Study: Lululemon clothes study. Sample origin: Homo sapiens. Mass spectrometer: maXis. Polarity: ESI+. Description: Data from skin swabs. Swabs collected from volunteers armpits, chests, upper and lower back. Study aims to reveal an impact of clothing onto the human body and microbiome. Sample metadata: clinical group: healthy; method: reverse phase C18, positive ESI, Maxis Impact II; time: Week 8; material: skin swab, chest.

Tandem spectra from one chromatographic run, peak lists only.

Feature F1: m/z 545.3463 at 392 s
**intermediate** 95.0939	138.1429	159.1012	160.1176	177.1308	191.1262	195.1169	229.1292	235.1551	259.1327	262.1098	267.1212	330.2075	343.2176	365.1728	371.2219	387.2445	412.2070	415.2815	421.2578	429.2670	466.3287	483.3566	543.3434	543.8434
**dominant** 227.1988	329.2066	545.3404

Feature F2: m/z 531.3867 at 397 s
**minor** 90.0646	161.1274	177.1099	233.0773	234.2219	245.1136	263.1332	287.1290	315.2864	319.1917	333.1458	341.2457	366.2092	369.1993	394.2375	402.2613	413.2757	415.2863	416.2852	421.2652	455.3384	465.3108	473.2833	507.4778	521.3257	529.2722
**intermediate** 529.3478
**dominant** 531.3876

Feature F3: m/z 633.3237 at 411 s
**intermediate** 159.0965	169.0567	179.1486	189.1111	239.0994	267.2260	279.1508	287.1158	321.2411	333.1570	333.1824	341.2350	351.2025	352.2558	361.2379	371.2381	420.3505	423.1356	441.2601	474.3588	501.9618	513.3762	553.4271	598.8566	615.4470	623.0391	631.4232
**dominant** 633.3237

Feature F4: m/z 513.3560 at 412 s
**intermediate** 99.0832	121.1066	125.0435	133.0729	139.0858	165.1260	187.1445	217.0779	225.1531	237.0959	255.2244	259.1975	283.1713	318.1860	328.2138	365.1357	395.2449	398.2639	399.2837	415.2867	437.2618	449.2486	475.3136	510.3874	511.3322	511.3685	511.8304
**dominant** 513.3534

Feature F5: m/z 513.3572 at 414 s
**intermediate** 99.0850	119.0486	128.0812	133.0862	147.1033	175.1303	176.1041	194.1308	219.1157	222.1180	227.1322	257.2067	261.1024	293.1260	310.2814	328.2097	372.2013	372.2935	377.2486	399.2949	433.2517	453.3007	472.8759	495.3413	497.3503	510.4472	511.3353
**dominant** 513.3566

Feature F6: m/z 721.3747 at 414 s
**intermediate** 176.1200	193.0667	195.0809	215.1424	283.0066	291.1484	309.1214	325.2866	331.1639	337.1194	371.2491	377.2321	392.8387	397.3116	427.2538	439.2037	447.3251	455.1385	460.2767	469.3531	555.3146	589.2936	601.4297	655.4106	661.4456	718.3387	719.3853
**dominant** 721.3770

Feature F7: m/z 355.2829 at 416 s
**minor** 107.0470	118.0906	161.1322	167.1044	167.1353	179.1028	194.1222	197.0158	199.7759	245.2285	281.2468	291.1956	303.1939	308.2463	315.1409	321.1974	331.2939	336.1799	337.2543	338.2571	339.7458	347.3087	353.1412	353.1936
**intermediate** 263.2377
**dominant** 355.2787

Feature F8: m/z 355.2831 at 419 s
**intermediate** 99.0931	123.1025	141.1295	174.1384	175.1490	177.0968	177.1366	191.1763	229.0696	235.0825	245.2293	246.0314	246.1407	246.2345	263.1982	263.2357	264.2331	293.0993	313.8704	322.1806	331.3031	333.7171	337.2956	341.0880	353.1169	353.2658	353.3519
**dominant** 355.2786

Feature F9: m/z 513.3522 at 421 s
**intermediate** 125.0992	129.0547	133.0878	149.0983	163.1513	167.0278	211.0874	245.1826	249.1274	255.0909	257.1562	259.1945	275.0965	290.0661	303.1869	337.2628	398.2724	399.2242	413.2765	417.2291	419.2777	455.3156	461.3123	466.3776	467.2984	510.3314	511.3359
**dominant** 513.3539

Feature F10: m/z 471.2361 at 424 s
**minor** 133.0829	142.9377	157.1280	171.1108	177.1071	185.1309	189.1300	201.0815	233.1349	237.0832	261.1147	263.2138	275.1553	297.2283	311.2607	315.1624	391.2648	395.9155	399.2590	469.3572
**intermediate** 134.0910	167.0968	195.1191	266.7701	357.2702	391.3400	392.3468
**dominant** 471.2379

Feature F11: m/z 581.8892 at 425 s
**minor** 95.0864	103.0743	110.1061	131.0692	133.0971	141.0894	147.1004	173.0968	211.2003	259.1422	267.1353	283.1615	339.2067	391.2034	413.2780	472.2538	485.3174	545.4349	561.3817	579.3784	579.9011
**intermediate** 256.2382	265.1437	321.1701	341.1471	501.3926	581.8934
**dominant** 255.2332

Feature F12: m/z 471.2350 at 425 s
**minor** 95.0437	143.1001	155.1849	281.2345	392.2795	398.2977	410.1692	425.3183
**intermediate** 89.0565	107.0681	107.0846	133.0858	152.0650	191.0663	195.1235	196.1315	219.1988	241.1540	245.0642	251.1401	285.2744	392.3466	427.2014	451.2605	453.3570	469.3500
**dominant** 391.3416	471.2372

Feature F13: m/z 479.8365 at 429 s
**intermediate** 89.0630	103.0761	119.0770	140.1140	143.1047	147.0987	166.1383	175.1411	179.1273	181.0810	282.2805	313.2390	362.2227	363.2467	371.3110	397.2883	403.2488	461.2904	471.8161	479.8396
**dominant** 107.0713	133.0867	213.1203	240.1567	285.2695	286.7076	345.2565	471.3145

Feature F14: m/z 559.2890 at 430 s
**minor** 87.0438	99.0791	133.0600	152.0450	169.9952	195.0615	219.1393	237.1447	249.1867	264.2197	270.2521	271.2319	316.2808	337.1963	361.2111	371.0421	385.2657	428.2960	431.2686	439.3326	478.3353	479.3933	480.3584	480.4239	540.4175	541.3577	542.4147
**dominant** 559.2890

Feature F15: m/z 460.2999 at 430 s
**intermediate** 85.1000	98.0924	107.0864	109.0988	127.0780	166.0919	177.1046	188.0990	207.0156	219.2072	244.1044	254.1470	255.2297	256.1443	276.1606	281.2539	329.2714	331.3127	341.1978	351.1985	377.2013	413.7576	425.1284	440.3524	449.3119	457.3461
**dominant** 458.3463	460.2973

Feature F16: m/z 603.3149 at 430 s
**minor** 95.0474	147.1275	180.9817	199.0648	200.0043	215.1425	217.1422	221.0775	243.1323	254.1657	269.2578	281.2431	283.2648	352.1508	365.1923	401.3072	416.0617	419.2688	468.4175	480.3497	483.3741	504.1275	523.3503	523.4300	557.4286	583.3818
**intermediate** 499.3568
**dominant** 603.3165

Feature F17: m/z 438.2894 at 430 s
**intermediate** 85.0984	89.0606	94.0791	99.0018	99.1148	123.0759	133.0854	138.0541	139.0903	165.1129	177.1072	187.1007	217.1040	218.0411	232.1267	237.2213	242.1140	259.1010	267.7795	308.2643	329.1702	329.6943	333.1894	335.2354	337.1086	339.2913	377.2129
**dominant** 438.2882

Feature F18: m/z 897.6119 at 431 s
**minor** 233.0743	301.8020	356.1947	395.2780
**intermediate** 183.1105	215.1425	317.2094	320.1494	322.1694	324.2639	331.1822	367.2808	370.3136	421.1834	459.2990	467.2717	471.2448	492.2817	512.9521	516.2726	559.2858	710.3445	721.7377	848.5145	857.5706	893.4186	895.5608
**dominant** 897.6118

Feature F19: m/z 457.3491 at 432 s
**minor** 109.0967	175.0222	201.1098	203.1483	209.0117	219.1393	233.1441	235.1706	257.1875	283.0167	283.1473	293.1840	311.2680	313.2527	347.3128	354.3215	361.2033	421.3467	438.3402	441.3287	442.3646	450.1896	455.2866	455.3027	455.3206
**intermediate** 258.9407	455.3822
**dominant** 457.3492

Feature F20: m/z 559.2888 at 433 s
**minor** 123.0429	133.0849	195.1035	203.1458	243.1007	260.0125	265.1013	266.1529	281.2390	283.1780	285.2697	290.1473	326.1678	336.1480	337.2114	372.1943	389.2439	440.3374	455.3365	475.3223	479.3323	479.3945	480.3997	551.6611	557.3400	557.3743
**intermediate** 439.3378
**dominant** 559.2892

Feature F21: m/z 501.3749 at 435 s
**minor** 179.1060	185.1122	199.1493	207.0559	207.1333	229.1931	231.1782	269.2516	322.2627	424.8251	445.2979	467.3195	471.1287	483.2046	499.2959
**intermediate** 89.0677	97.0970	133.0739	159.1167	234.0850	253.1795	259.1013	288.1561	449.8270	479.2553	498.3828	499.3821
**dominant** 501.3780

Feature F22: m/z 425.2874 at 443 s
**minor** 123.1133	175.1328	212.8786	234.7706	285.9185	333.1927	339.2176	347.3238	387.2497	401.1712	423.2085
**dominant** 425.2872

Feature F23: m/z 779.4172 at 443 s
**minor** 145.0382	185.0035	249.1330	257.0022	275.2874	283.1572	285.2690	304.0720	309.1236	313.1926	337.0973	349.2713	359.0075	371.2220	415.2411	529.3036	615.3964	654.7426	659.3572	660.4766	669.4233	678.4803	679.4990	699.4920	699.5242	775.4774
**intermediate** 659.4720
**dominant** 779.4186

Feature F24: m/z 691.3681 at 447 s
**intermediate** 89.0602	104.0867	115.1142	147.0987	170.9965	229.0304	283.2684	313.2144	343.2871	347.2726	349.1715	365.1509	419.2733	434.2851	544.3232	567.3896	572.4356	608.0391	612.4420	620.3578	621.4495	677.4350	679.3801	687.9771	689.4332	689.4543	689.4631
**dominant** 691.3752

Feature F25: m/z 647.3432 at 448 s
**intermediate** 87.0439	127.0782	133.0877	135.1136	149.0860	153.0709	173.0704	225.1261	231.1812	239.0871	239.2380	249.1429	258.9507	279.1807	289.1711	295.2704	339.2954	365.1471	467.8148	527.3954	564.4192	567.4613	568.4526	568.8801	581.8635	603.0698	645.4033
**dominant** 647.3436

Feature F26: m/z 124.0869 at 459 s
**intermediate** 123.0913	124.0410
**dominant** 124.0845

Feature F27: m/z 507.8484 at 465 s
**intermediate** 104.0888	133.0833	155.1055	178.1188	225.0875	233.1143	257.1818	257.2574	267.1613	284.2617	285.2800	287.2275	319.1852	333.1792	377.2176	379.3401	380.2444	393.1753	427.3406	427.4040	428.3408	443.2206	463.2563	472.3576	474.3203	488.2965	507.8512
**dominant** 283.2637

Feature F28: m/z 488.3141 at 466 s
**minor** 216.9189	283.3381	324.7442	361.1727	485.2630	485.3771
**intermediate** 103.0831	133.0874	134.0886	173.0857	178.1128	189.0450	191.1812	239.2368	284.2648	300.1743	333.1616	336.1946	376.2074	405.3592	406.3527	467.6671	472.0962	485.3332	486.5185
**dominant** 283.2646	488.3175

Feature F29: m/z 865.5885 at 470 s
**minor** 133.0923	160.9760	221.1104	235.0794	271.2060	283.2584	284.2212	284.2604	314.1739	322.2020	355.2524	372.3288	423.3324	452.3225	474.2809	478.1966	529.2591	583.3441	597.5368	609.3488	706.3649	770.0129	818.9832	861.5370	861.5829
**intermediate** 285.2706	862.6421
**dominant** 865.5858

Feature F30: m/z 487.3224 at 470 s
**minor** 139.1445	329.1923
**intermediate** 85.1040	89.0612	95.0825	97.1019	109.0886	111.1171	125.1339	133.0854	177.1110	195.1230	218.1208	265.1110	322.3343	381.7368	405.3380	437.2199	437.7908	438.1909	449.3626	476.7779	476.8409	480.7345	485.2565	485.3835	485.4486
**dominant** 487.3259

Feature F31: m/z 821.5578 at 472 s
**minor** 103.0793	184.8954	213.1115	227.1264	317.0748	325.1613	337.1088	408.9957	423.3466	424.3571	437.2156	505.3672	508.3307	535.5540	566.3224	679.4628	700.9972	743.0746	749.5596	753.2717	761.1025	781.8280	817.5528	817.6031	819.4899
**intermediate** 283.2599	565.3261
**dominant** 821.5587

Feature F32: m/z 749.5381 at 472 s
**minor** 99.0494	115.1098	131.0827	133.0854	151.0938	221.1102	242.0677	286.2693	411.2663	465.3153	475.3046	505.2821	559.4196	572.3525	608.3580	629.4780	630.4464	630.4924	631.4729	647.5175	648.4756	666.5677	672.4626	685.7377	728.5058	745.5883	747.6852
**dominant** 749.5396

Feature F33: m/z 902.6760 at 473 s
**minor** 97.0990	115.0736	118.0882	178.1266	521.3356	823.5719	890.2620	896.8877	900.2635
**intermediate** 89.0610	95.1000	117.0859	125.1305	133.0848	175.0972	176.1229	177.1130	195.1146	243.2312	340.3355	352.2036	362.1964	437.3326	551.3011	647.4978	886.6530	900.9359
**dominant** 902.6889

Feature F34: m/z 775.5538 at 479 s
**minor** 97.1030	125.0613	133.0878	173.1505	228.1302	231.1995	242.9953	243.2126	283.2686	291.2169	311.2967	313.2005	332.2999	375.2049	377.9952	416.2573	467.3499	510.8127	521.1628	538.8131	559.3165	581.4171	719.0022	736.0511	771.6183	772.6125	773.0499
**dominant** 775.5529

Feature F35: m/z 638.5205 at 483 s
**intermediate** 89.0621	124.1166	133.0869	161.1200	177.1190	189.1304	233.0989	262.0718	283.1679	308.6984	320.8808	341.2645	407.0530	450.3383	452.4411	487.3240	500.9006	545.6484	559.4164	561.4992	621.4485	621.5023	622.4926	622.5374	623.4984	631.5834	635.4001
**dominant** 638.5178

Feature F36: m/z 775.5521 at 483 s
**minor** 265.1694	320.7631	335.1775	349.2460	357.0714	401.2479	429.2740	447.2585	467.2336	482.5132	621.3801	625.4575	683.4767
**intermediate** 133.0900	173.1543	225.1262	277.1845	359.2008	428.2966	466.5322	470.3986	547.8975	692.4977	697.2591	733.4706	743.3195	772.6290
**dominant** 775.5546

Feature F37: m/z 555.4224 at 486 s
**minor** 373.1785	424.9484	535.4392
**intermediate** 88.0482	168.9351	273.2103	327.1828	337.1040	369.7204	499.3864	531.3137	537.5010	551.8483	552.6205	552.8546	553.2761	553.3797
**dominant** 555.4256

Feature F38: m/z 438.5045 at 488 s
**minor** 404.7098
**intermediate** 125.0189	157.1033	189.1577	204.0465	205.1775	225.1500	231.0934	280.1998	302.2245	308.2401	339.2917	409.1448	415.0512
**dominant** 438.5065

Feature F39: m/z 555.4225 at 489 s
**minor** 285.2091	443.3586	552.8170
**intermediate** 161.1200	223.0662	227.1266	245.1481	259.8969	312.2988	319.1031	319.1920	352.8093	489.1589	503.1271	513.2279	535.6649	549.7357	552.6344	552.8591	553.3837
**dominant** 555.4209

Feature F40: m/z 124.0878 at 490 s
**intermediate** 123.0716	123.1489	123.9569
**dominant** 124.0882

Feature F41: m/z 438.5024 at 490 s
**minor** 267.1577	295.2545	335.1592	410.1767	423.3405
**intermediate** 157.0809	171.1319	327.2548	348.1563	397.2249	436.3585	436.4167
**dominant** 438.5004

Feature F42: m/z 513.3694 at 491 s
**intermediate** 77.0637	81.0312	82.0365	101.0960	135.0985	174.1577	175.1315	204.9919	231.1968	232.1662	232.2016	233.1684	235.1861	249.2189	291.2098	292.2253	301.0691	347.2885	368.2816	370.2600	371.2417	387.2697	483.3661	496.3864	511.3990
**dominant** 115.1113	117.0894	173.1522

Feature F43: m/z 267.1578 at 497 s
**intermediate** 179.1404	203.1086	249.9133
**dominant** 267.1566

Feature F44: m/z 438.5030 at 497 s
**minor** 217.0424	223.0986	232.1479	268.0924	283.1508	354.2991	436.3579
**intermediate** 101.0672	132.0511	173.1488	221.1012	380.9234	395.2107	412.6807	436.4203
**dominant** 438.4971

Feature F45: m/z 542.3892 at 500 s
**intermediate** 82.0292	83.0079	94.0772	100.0806	115.0734	135.0845	173.2038	174.1587	191.1649	214.1532	251.1837	291.2177	349.2626	365.2928	369.2489	387.2774	429.2828	430.3013	465.3377	480.3888	484.3559
**dominant** 81.0308	115.1099	117.0897	173.1548	175.1348	231.1935	233.1732

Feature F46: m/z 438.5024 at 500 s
**minor** 390.9858
**intermediate** 96.0909	132.1060	233.0803	243.8772	308.9569	309.2265	436.4078
**dominant** 438.5060

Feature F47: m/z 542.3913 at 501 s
**intermediate** 81.0307	99.0802	101.1004	118.0923	139.0738	175.1348	191.1658	214.1398	214.1621	231.1928	233.1830	252.1756	255.1698	289.2397	291.2151	307.2487	311.2158	347.2868	365.2893	369.2565	371.2395	427.2990	429.2794	505.3332	540.4127
**dominant** 115.1113	117.0910	173.1528

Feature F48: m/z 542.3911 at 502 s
**intermediate** 81.0328	101.0957	116.0773	165.0768	174.1503	175.1325	176.1356	214.1539	231.1925	233.1761	250.2073	289.2370	291.2133	307.2480	347.2790	369.2627	387.2756	429.3075	430.3130	445.3119	447.3119	487.3533	488.3298	503.3490	540.5425
**dominant** 115.1127	117.0909	173.1522

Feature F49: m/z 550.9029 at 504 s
**intermediate** 115.1083	116.1138	173.1514	175.1266	181.0001	193.1357	231.1987	249.2083	256.2618	284.8250	309.2296	337.1024	347.2530	355.0486	369.2445	371.2171	434.2590	441.4598	488.7964	542.3582	549.1039
**dominant** 101.0969	233.1712	243.1722	262.2032	298.3364	387.2220	550.9066

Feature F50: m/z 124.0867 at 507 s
**minor** 123.0882
**intermediate** 124.0344
**dominant** 124.0866

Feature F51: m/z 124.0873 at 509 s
**intermediate** 108.0615
**dominant** 124.0882
